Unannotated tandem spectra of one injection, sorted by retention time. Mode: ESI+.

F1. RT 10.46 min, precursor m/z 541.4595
95.0589(0.19)
105.0442(0.21)
107.0610(0.39)
119.0616(0.34)
121.0774(0.68)
131.0615(0.18)
133.0790(0.48)
135.0941(0.54)
145.0794(0.37)
147.0959(0.51)
149.0751(0.27)
149.1114(0.22)
157.0809(0.31)
159.0966(0.40)
161.1127(0.32)
163.1279(0.43)
171.0997(0.17)
173.1138(0.36)
175.1298(0.26)
185.1141(0.23)
187.1309(0.28)
197.1158(0.23)
211.1319(0.24)
217.1434(0.26)
227.1638(0.44)
267.1981(0.60)
285.2109(1.00)
286.2147(0.18)

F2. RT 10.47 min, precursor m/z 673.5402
107.0579(0.01)
151.0537(0.01)
161.1114(0.01)
168.0813(0.01)
201.1467(0.01)
323.2852(0.01)
336.3136(0.01)
375.2434(0.03)
381.3412(0.01)
400.2825(0.01)
416.3123(0.01)
417.3043(0.02)
418.2722(0.01)
419.2729(0.01)
419.3073(0.01)
563.3572(0.01)
564.3563(0.01)
645.5456(0.02)
646.5506(0.01)
670.5085(0.02)
670.5580(0.01)
671.5115(0.02)
671.5872(0.01)
673.5391(1.00)

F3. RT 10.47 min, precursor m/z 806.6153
806.6143(1.00)

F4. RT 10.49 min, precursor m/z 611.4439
95.0215(0.01)
107.0598(0.01)
121.0766(0.01)
149.0753(0.01)
151.0910(0.01)
161.0388(0.01)
284.2472(0.01)
307.1935(0.03)
308.1924(0.01)
325.2010(0.01)
327.2194(0.03)
328.2200(0.01)
340.3117(0.01)
353.2025(0.01)
355.2173(0.03)
356.2169(0.01)
357.2329(0.13)
358.2346(0.02)
608.4720(0.04)
608.6711(0.01)
609.3415(0.01)
609.4537(0.04)
609.6754(0.01)
611.4440(1.00)

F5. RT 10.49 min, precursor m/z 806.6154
496.3213(0.01)
806.6149(1.00)

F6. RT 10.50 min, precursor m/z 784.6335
247.2296(0.04)
259.2290(0.20)
260.2329(0.05)
276.2566(1.00)
277.2599(0.24)
294.2692(0.10)
328.3125(0.22)
329.3146(0.04)
366.3255(0.04)
394.3614(0.04)
406.3590(0.04)
424.3737(0.14)
425.3778(0.06)
574.5548(0.03)
586.5566(0.34)
587.5576(0.17)
588.5697(0.10)
589.5756(0.04)
604.5654(0.21)
605.5674(0.09)
606.5739(0.03)
766.6226(0.11)
767.6287(0.07)

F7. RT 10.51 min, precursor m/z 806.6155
496.3191(0.01)
803.6078(0.01)
806.6155(1.00)

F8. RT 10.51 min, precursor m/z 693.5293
124.0199(0.01)
152.0448(0.01)
317.2379(0.01)
335.2505(0.01)
353.2181(0.01)
374.2982(0.02)
375.2996(0.01)
411.2658(0.04)
412.2691(0.01)
436.2754(0.01)
438.2982(0.03)
439.3032(0.01)
630.5439(0.04)
631.5489(0.02)
651.4816(0.01)
652.4885(0.01)
690.5309(0.01)
693.5294(1.00)

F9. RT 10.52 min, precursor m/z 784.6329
96.0536(0.03)
247.2296(0.05)
259.2295(0.15)
260.2333(0.03)
276.2571(1.00)
277.2605(0.19)
294.2697(0.10)
328.3124(0.23)
329.3163(0.06)
394.3597(0.05)
406.3645(0.06)
424.3733(0.12)
425.3782(0.05)
586.5538(0.35)
587.5574(0.16)
588.5646(0.08)
589.5770(0.03)
604.5627(0.13)
605.5702(0.09)
766.6228(0.09)
767.6244(0.07)

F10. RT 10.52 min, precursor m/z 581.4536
161.1123(0.01)
301.2046(0.01)
323.1891(0.20)
324.1936(0.05)
325.2042(0.12)
326.2055(0.02)
327.2227(0.02)
578.4257(0.02)
578.5930(0.01)
579.4368(0.18)
581.4527(1.00)

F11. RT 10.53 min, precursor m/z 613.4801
327.2197(0.03)
340.3089(0.03)
341.1982(0.03)
355.2168(0.15)
356.2192(0.04)
357.2318(0.24)
358.2373(0.07)
359.2257(0.02)
359.2459(0.02)
610.4772(0.05)
611.4503(0.65)
613.4786(1.00)

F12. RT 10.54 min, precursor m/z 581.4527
323.1891(0.25)
324.1931(0.05)
325.2042(0.16)
326.2085(0.03)
327.2196(0.02)
578.4204(0.01)
578.6542(0.01)
579.4368(0.23)
581.4534(1.00)

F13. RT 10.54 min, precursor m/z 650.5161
136.0501(0.02)
336.3156(0.02)
358.3015(0.18)
359.3058(0.04)
360.3155(0.02)
392.2572(0.03)
396.2823(0.02)
397.2752(0.02)
422.3008(0.40)
423.3079(0.09)
424.3012(0.03)
579.4402(0.02)
580.4362(0.02)
581.4507(0.04)
582.4549(0.04)
583.4617(0.02)
584.5050(0.02)
586.5177(0.36)
587.5204(0.17)
588.5328(0.02)
635.4905(0.02)
647.4630(0.02)
647.5105(0.02)
648.1050(0.03)
648.4456(0.03)
648.5048(0.06)
648.7741(0.02)
650.5165(1.00)

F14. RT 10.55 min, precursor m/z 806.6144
109.0748(0.01)
175.0449(0.01)
224.1881(0.01)
277.1299(0.01)
497.3272(0.01)
572.4833(0.01)
641.5101(0.01)
738.5699(0.01)
741.5646(0.01)
802.5460(0.01)
802.6034(0.01)
803.6127(0.03)
803.6889(0.01)
804.3727(0.01)
804.6019(0.01)
806.6156(1.00)

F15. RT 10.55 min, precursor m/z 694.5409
152.0471(0.06)
186.1310(0.02)
194.1001(0.01)
289.2389(0.02)
336.3165(0.02)
374.2982(0.14)
375.2956(0.03)
376.3096(0.03)
392.3077(0.02)
435.2847(0.02)
436.2677(0.01)
438.2957(0.20)
439.2985(0.06)
440.2965(0.02)
441.2960(0.01)
468.3953(0.02)
545.4900(0.02)
546.4951(0.02)
560.5042(0.06)
561.4204(0.02)
561.5001(0.02)
630.5430(0.25)
631.5492(0.13)
632.5436(0.02)
691.3815(0.01)
691.4883(0.03)
692.5318(0.04)
694.5402(1.00)

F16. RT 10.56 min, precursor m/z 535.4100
95.0220(0.08)
105.0456(0.03)
121.0771(0.02)
149.0761(0.02)
157.0818(0.03)
252.2560(0.11)
264.2557(0.76)
265.2597(0.09)
282.2682(0.22)
283.2668(0.03)
307.1931(0.15)
308.1971(0.07)
533.4977(0.03)
535.4104(1.00)

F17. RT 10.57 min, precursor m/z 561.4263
93.0426(0.01)
121.0770(0.01)
133.0789(0.01)
159.0991(0.01)
161.1137(0.01)
163.0933(0.01)
171.0952(0.01)
209.0972(0.01)
282.2661(0.01)
285.2109(0.01)
303.1806(0.02)
303.2206(0.01)
307.1920(0.05)
308.1985(0.01)
310.3009(0.01)
558.4532(0.01)
559.1273(0.01)
559.3806(0.02)
559.4657(0.05)
559.5167(0.06)
561.4263(1.00)

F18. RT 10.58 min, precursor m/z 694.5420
152.0483(0.04)
165.0706(0.03)
186.1320(0.03)
222.1291(0.03)
317.2385(0.03)
336.3209(0.06)
374.2932(0.07)
376.3109(0.03)
400.3164(0.03)
436.2819(0.07)
437.2899(0.04)
438.2989(0.11)
439.2986(0.05)
468.3909(0.03)
560.5007(0.35)
561.4294(0.03)
561.5055(0.11)
562.5071(0.03)
623.4641(0.04)
630.5461(0.24)
631.5529(0.13)
633.4902(0.03)
639.4935(0.03)
691.4491(0.05)
691.5210(0.14)
692.5306(0.13)
692.6011(0.04)
694.5398(1.00)

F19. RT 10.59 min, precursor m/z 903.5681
503.2396(0.10)
504.2474(0.04)
521.2521(0.07)
537.2482(0.18)
538.2554(0.33)
539.2577(0.13)
565.2446(0.35)
566.2480(0.12)
581.2756(0.16)
582.2786(0.04)
606.2488(0.04)
607.2553(0.24)
608.2654(0.06)
624.2576(0.10)
625.2657(1.00)
626.2679(0.42)
627.2690(0.11)
885.5566(0.31)
886.5620(0.16)
887.5646(0.07)
903.5685(0.96)

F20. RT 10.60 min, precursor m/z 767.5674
377.2196(0.01)
511.3224(0.30)
512.3278(0.10)
513.3274(0.03)
593.5134(0.01)
764.5479(0.02)
765.5125(0.01)
765.5867(0.02)
767.5662(1.00)

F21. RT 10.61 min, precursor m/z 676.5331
136.0507(0.02)
256.1740(0.02)
336.3181(0.02)
352.3129(0.03)
353.3157(0.02)
358.3012(0.12)
359.3003(0.03)
360.2827(0.12)
361.3018(0.02)
362.2964(0.03)
418.2680(0.07)
419.2787(0.02)
422.3018(0.32)
423.3054(0.08)
424.2816(0.19)
425.2776(0.03)
545.4878(0.02)
609.4825(0.03)
610.5121(0.02)
611.4576(0.02)
612.5320(0.40)
613.5346(0.11)
614.5403(0.03)
616.5275(0.26)
617.5255(0.07)
673.5358(0.13)
674.5249(0.11)
676.5317(1.00)

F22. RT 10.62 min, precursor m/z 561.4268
93.0452(0.01)
95.0215(0.01)
95.0621(0.01)
107.0595(0.01)
119.0609(0.01)
123.0557(0.01)
131.0619(0.01)
133.0766(0.01)
145.0751(0.01)
147.0995(0.01)
149.0739(0.01)
191.1328(0.01)
276.2273(0.01)
277.2023(0.01)
282.2689(0.01)
302.2790(0.01)
307.1942(0.05)
308.1982(0.02)
309.2098(0.01)
331.2473(0.01)
542.5139(0.01)
558.4824(0.01)
558.5222(0.01)
559.1321(0.01)
559.3813(0.03)
559.4664(0.06)
559.5140(0.08)
561.4266(1.00)

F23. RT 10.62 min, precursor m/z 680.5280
339.2212(0.01)
358.3015(0.03)
359.3050(0.03)
360.2827(0.14)
361.2863(0.03)
362.2922(0.03)
383.2426(0.01)
399.2460(0.09)
400.2466(0.02)
422.3001(0.06)
423.3076(0.08)
424.2811(0.30)
425.2836(0.08)
426.2907(0.09)
427.2932(0.02)
545.4855(0.02)
612.5298(0.02)
613.5347(0.08)
614.5321(0.02)
616.5276(0.28)
617.5315(0.13)
618.5283(0.03)
623.4615(0.01)
665.5062(0.01)
676.5344(0.03)
677.5357(0.26)
678.5392(0.12)
680.5267(1.00)

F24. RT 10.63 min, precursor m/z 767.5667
279.0723(0.01)
511.3216(0.27)
512.3244(0.09)
513.3304(0.02)
764.5427(0.01)
765.5134(0.01)
765.5746(0.04)
767.5685(1.00)

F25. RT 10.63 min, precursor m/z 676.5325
95.0596(0.03)
136.0523(0.02)
256.1787(0.02)
352.3169(0.02)
354.3244(0.02)
358.3009(0.13)
359.3008(0.02)
360.2804(0.07)
360.3177(0.03)
361.2938(0.02)
362.2924(0.02)
417.3236(0.02)
418.2818(0.02)
422.3018(0.28)
423.3067(0.11)
424.2785(0.13)
425.2837(0.02)
545.4955(0.03)
609.4881(0.02)
611.5020(0.02)
612.5348(0.28)
613.5405(0.14)
614.5367(0.02)
616.5281(0.17)
617.5339(0.05)
673.5403(0.16)
674.5442(0.09)
676.5334(1.00)

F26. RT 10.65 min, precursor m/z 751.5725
469.3111(0.02)
581.4523(0.01)
616.5310(0.01)
617.5253(0.01)
748.5511(0.01)
749.5692(0.01)
751.5721(1.00)

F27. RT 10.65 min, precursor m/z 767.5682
146.9656(0.01)
158.9446(0.01)
233.0631(0.01)
236.0903(0.01)
301.1739(0.01)
387.2412(0.01)
432.2527(0.01)
437.1897(0.01)
511.3224(0.38)
512.3257(0.13)
513.3298(0.02)
631.5199(0.01)
709.5370(0.02)
764.5389(0.02)
764.6006(0.02)
765.4116(0.01)
765.5853(0.08)
767.5672(1.00)

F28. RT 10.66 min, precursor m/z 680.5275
158.9438(0.05)
323.1758(0.03)
358.3005(0.04)
359.3055(0.03)
360.2810(0.20)
361.2799(0.04)
362.2948(0.07)
422.2967(0.09)
423.3030(0.11)
424.2809(0.32)
425.2797(0.11)
426.2906(0.11)
427.2921(0.06)
515.4473(0.03)
545.4890(0.03)
549.4277(0.03)
609.4915(0.03)
611.4833(0.03)
612.5357(0.04)
613.5356(0.11)
614.5276(0.04)
615.4970(0.06)
616.5273(0.30)
617.5352(0.11)
677.4232(0.03)
677.5342(0.35)
678.5370(0.21)
680.5270(1.00)

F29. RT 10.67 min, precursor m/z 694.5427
152.0470(0.02)
166.0648(0.01)
279.2185(0.01)
374.2970(0.12)
375.3015(0.03)
376.3101(0.02)
438.2967(0.30)
439.3015(0.09)
440.2987(0.02)
473.4337(0.01)
559.5049(0.01)
579.3866(0.02)
630.5428(0.25)
631.5477(0.11)
632.5528(0.03)
691.5126(0.10)
692.5182(0.07)
694.5427(1.00)

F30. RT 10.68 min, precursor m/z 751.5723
347.2108(0.01)
469.3112(0.03)
694.5452(0.01)
748.5491(0.01)
749.5634(0.01)
751.5720(1.00)

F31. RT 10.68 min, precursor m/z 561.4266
93.0451(0.01)
95.0220(0.02)
105.0440(0.01)
131.0645(0.01)
133.0750(0.01)
143.0642(0.01)
147.0938(0.01)
149.0739(0.02)
159.0974(0.01)
161.0765(0.01)
163.0909(0.01)
196.0753(0.01)
267.1992(0.01)
277.2019(0.01)
285.2081(0.01)
307.1929(0.09)
308.1992(0.02)
558.4577(0.01)
558.5209(0.01)
559.1260(0.01)
559.3812(0.02)
559.4720(0.03)
559.5156(0.06)
561.4261(1.00)

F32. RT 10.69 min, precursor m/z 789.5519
189.0708(0.01)
207.0863(0.01)
217.0698(0.01)
233.0645(0.01)
235.0845(0.02)
251.0768(0.01)
261.0638(0.02)
279.0748(0.11)
280.0762(0.01)
297.0865(0.08)
305.1664(0.01)
317.1691(0.01)
353.1503(0.03)
354.1544(0.01)
617.4040(0.06)
618.4080(0.02)
674.4604(0.01)
675.4724(0.01)
677.4308(0.03)
678.4249(0.02)
679.4322(0.01)
729.5327(0.10)
730.5297(0.05)
785.5739(0.01)
786.0585(0.02)
786.5876(0.13)
787.5887(0.09)
789.5525(1.00)

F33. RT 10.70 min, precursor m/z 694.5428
152.0480(0.01)
279.2171(0.01)
374.2964(0.14)
375.2986(0.04)
376.3106(0.02)
438.2971(0.33)
439.2997(0.09)
440.2957(0.02)
559.5065(0.01)
614.5488(0.01)
630.5439(0.28)
631.5468(0.12)
632.5489(0.02)
691.5144(0.03)
692.5190(0.02)
694.5427(1.00)

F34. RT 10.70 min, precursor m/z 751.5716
389.2924(0.01)
411.2631(0.01)
469.3135(0.03)
470.3126(0.01)
515.4097(0.01)
597.4519(0.03)
598.4500(0.01)
630.5425(0.01)
667.5227(0.01)
684.5594(0.01)
685.5486(0.01)
686.5380(0.01)
694.5428(0.05)
695.5480(0.01)
709.5217(0.01)
748.5585(0.03)
749.5619(0.02)
751.5726(1.00)

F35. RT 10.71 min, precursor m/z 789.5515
189.0721(0.01)
207.0841(0.02)
217.0708(0.01)
218.0686(0.01)
233.0706(0.01)
235.0824(0.02)
243.0501(0.01)
251.0798(0.02)
261.0651(0.01)
279.0754(0.13)
280.0802(0.02)
281.0797(0.01)
297.0872(0.11)
298.0888(0.02)
353.1527(0.02)
354.1529(0.01)
505.2834(0.01)
617.3995(0.06)
618.4065(0.02)
674.4603(0.02)
677.4283(0.03)
678.4293(0.02)
729.5305(0.13)
730.5365(0.06)
731.5356(0.02)
786.5908(0.15)
787.5935(0.09)
789.5529(1.00)

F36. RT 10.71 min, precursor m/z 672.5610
90.0099(0.04)
108.0225(0.20)
334.3015(0.07)
352.3126(1.00)
353.3165(0.25)
358.2989(0.04)
398.3032(0.06)
416.3135(0.39)
417.3158(0.09)
422.3012(0.12)
612.5352(0.12)
669.5457(0.05)
670.5424(0.04)

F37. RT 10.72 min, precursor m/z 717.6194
90.0088(0.03)
108.0220(0.20)
334.3042(0.06)
352.3128(1.00)
353.3172(0.19)
354.3187(0.03)
398.3018(0.07)
416.3126(0.87)
417.3180(0.26)
418.3135(0.09)
715.5580(0.05)

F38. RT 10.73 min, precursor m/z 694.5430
152.0469(0.01)
279.2180(0.01)
374.2959(0.16)
375.2996(0.04)
376.3091(0.02)
438.2960(0.35)
439.2992(0.09)
440.2945(0.02)
473.4276(0.01)
559.5057(0.01)
630.5436(0.28)
631.5461(0.12)
632.5491(0.03)
691.5106(0.02)
692.5195(0.02)
694.5425(1.00)

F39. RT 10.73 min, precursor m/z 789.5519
207.0839(0.02)
217.0676(0.01)
233.0667(0.03)
234.0689(0.01)
235.0833(0.02)
251.0794(0.03)
261.0647(0.04)
279.0753(0.16)
280.0796(0.04)
297.0857(0.13)
298.0907(0.02)
353.1535(0.03)
421.2456(0.01)
505.2684(0.01)
617.4025(0.04)
618.4088(0.02)
619.4140(0.01)
673.4543(0.01)
674.4545(0.01)
677.4285(0.05)
678.4304(0.02)
729.5309(0.10)
730.5317(0.05)
731.5430(0.01)
785.5882(0.01)
786.5910(0.14)
787.5955(0.07)
789.5529(1.00)

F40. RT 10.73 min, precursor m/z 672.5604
90.0100(0.04)
108.0225(0.23)
228.1789(0.03)
334.3023(0.07)
352.3131(1.00)
353.3163(0.21)
354.3235(0.03)
358.2993(0.05)
398.3013(0.03)
416.3134(0.37)
417.3180(0.07)
422.3005(0.24)
612.5333(0.13)
669.5540(0.05)
670.5374(0.05)

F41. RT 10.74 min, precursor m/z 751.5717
135.0982(0.02)
137.0357(0.02)
359.2151(0.02)
378.2259(0.03)
389.2960(0.06)
390.2960(0.02)
416.3062(0.07)
421.3148(0.03)
439.3040(0.02)
469.3048(0.03)
480.3093(0.06)
481.3128(0.03)
495.3484(0.02)
513.4161(0.02)
533.4113(0.02)
597.4472(0.08)
598.4635(0.03)
630.5460(0.05)
667.5258(0.04)
684.5531(0.07)
685.5542(0.10)
686.5372(0.03)
694.5433(0.12)
695.5480(0.11)
696.5428(0.02)
748.5562(0.36)
749.5669(0.15)
751.5710(1.00)

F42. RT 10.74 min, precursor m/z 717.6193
90.0101(0.05)
108.0220(0.22)
109.0758(0.04)
241.0568(0.03)
334.3047(0.05)
349.1891(0.09)
352.3125(1.00)
353.3168(0.32)
354.3216(0.06)
369.3465(0.04)
398.3000(0.08)
399.3100(0.03)
416.3141(0.93)
417.3147(0.20)
418.3181(0.07)
438.3005(0.07)
579.4381(0.10)
580.4461(0.04)
656.5654(0.09)
714.5587(0.09)
715.5610(0.14)

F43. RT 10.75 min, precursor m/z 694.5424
152.0475(0.02)
279.2182(0.02)
374.2961(0.17)
375.2995(0.04)
376.3096(0.01)
438.2976(0.35)
439.3004(0.10)
440.2973(0.02)
630.5434(0.30)
631.5472(0.12)
632.5502(0.02)
679.5172(0.01)
691.5151(0.02)
692.5197(0.03)
694.5428(1.00)

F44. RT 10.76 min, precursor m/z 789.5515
205.0693(0.02)
233.0657(0.05)
251.0772(0.03)
261.0636(0.04)
269.0881(0.01)
279.0751(0.25)
280.0775(0.04)
297.0865(0.30)
298.0899(0.04)
335.1380(0.01)
353.1519(0.04)
391.2759(0.01)
421.2554(0.04)
505.2805(0.02)
531.3552(0.01)
603.3419(0.01)
617.4030(0.02)
618.3998(0.01)
677.4214(0.05)
678.4359(0.02)
729.5325(0.10)
730.5366(0.05)
731.5458(0.01)
786.5863(0.04)
787.5934(0.06)
789.5517(1.00)

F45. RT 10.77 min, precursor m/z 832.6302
95.0577(0.01)
101.0447(0.01)
185.0253(0.01)
339.1667(0.01)
404.3473(0.01)
405.3454(0.01)
494.3141(0.01)
694.5577(0.01)
695.5516(0.01)
719.4578(0.01)
765.5852(0.01)
766.5919(0.01)
829.6078(0.01)
829.6658(0.01)
830.5320(0.01)
830.6135(0.01)
832.6302(1.00)

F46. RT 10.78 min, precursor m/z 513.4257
127.0682(0.01)
137.0377(0.01)
181.0654(0.01)
209.0599(0.01)
251.0723(0.02)
256.2482(0.07)
274.2672(0.01)
282.2686(0.02)
283.2534(0.04)
284.2562(0.04)
311.2871(0.02)
356.3835(0.04)
357.3836(0.03)
358.0310(0.01)
511.2919(0.01)
511.4554(0.02)
513.4253(1.00)

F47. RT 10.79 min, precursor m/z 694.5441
279.2184(0.02)
374.2948(0.13)
375.2978(0.03)
436.2832(0.02)
438.2974(0.39)
439.3003(0.09)
440.2956(0.04)
630.5432(0.23)
631.5479(0.12)
632.5507(0.03)
691.5223(0.06)
692.5319(0.05)
694.5435(1.00)

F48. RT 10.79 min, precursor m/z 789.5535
124.0643(0.01)
133.0770(0.02)
135.0974(0.02)
207.0842(0.02)
223.0797(0.01)
233.0645(0.05)
235.0882(0.02)
251.0797(0.05)
261.0622(0.02)
279.0743(0.31)
280.0791(0.06)
297.0871(0.23)
298.0886(0.03)
353.1536(0.04)
409.2179(0.02)
421.2495(0.01)
465.2899(0.01)
531.3622(0.03)
540.4650(0.01)
565.3013(0.01)
617.4056(0.06)
677.4327(0.04)
678.4263(0.02)
729.5261(0.08)
730.5348(0.05)
786.5964(0.04)
787.6006(0.04)
789.5517(1.00)

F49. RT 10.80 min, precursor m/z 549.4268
95.0216(0.01)
161.1153(0.01)
165.1107(0.01)
278.2716(0.02)
285.2108(0.01)
289.2046(0.01)
307.1927(0.04)
308.1971(0.01)
531.4746(0.01)
547.3712(0.01)
547.4356(0.01)
549.4258(1.00)

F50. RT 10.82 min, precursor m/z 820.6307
817.5700(0.01)
818.5784(0.01)
820.6304(1.00)

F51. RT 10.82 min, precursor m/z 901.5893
503.2431(0.06)
521.2585(0.05)
531.2336(0.10)
532.2393(0.06)
560.2380(0.05)
563.2639(0.13)
564.2603(0.05)
565.2502(0.07)
591.2596(1.00)
592.2634(0.36)
593.2657(0.06)
607.2540(0.30)
608.2619(0.08)
609.2313(0.23)
610.2294(0.11)
622.2900(0.08)
623.2875(0.20)
624.2798(0.07)
625.2674(0.35)
626.2753(0.11)
627.2432(0.16)
628.2390(0.06)
629.2266(0.06)
869.5653(0.12)
870.5616(0.06)
885.5591(0.06)
899.6827(0.05)
901.5887(0.27)

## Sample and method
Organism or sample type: Lobophytum sp.
Instrument: maXis
Material: soft coral extract
Title: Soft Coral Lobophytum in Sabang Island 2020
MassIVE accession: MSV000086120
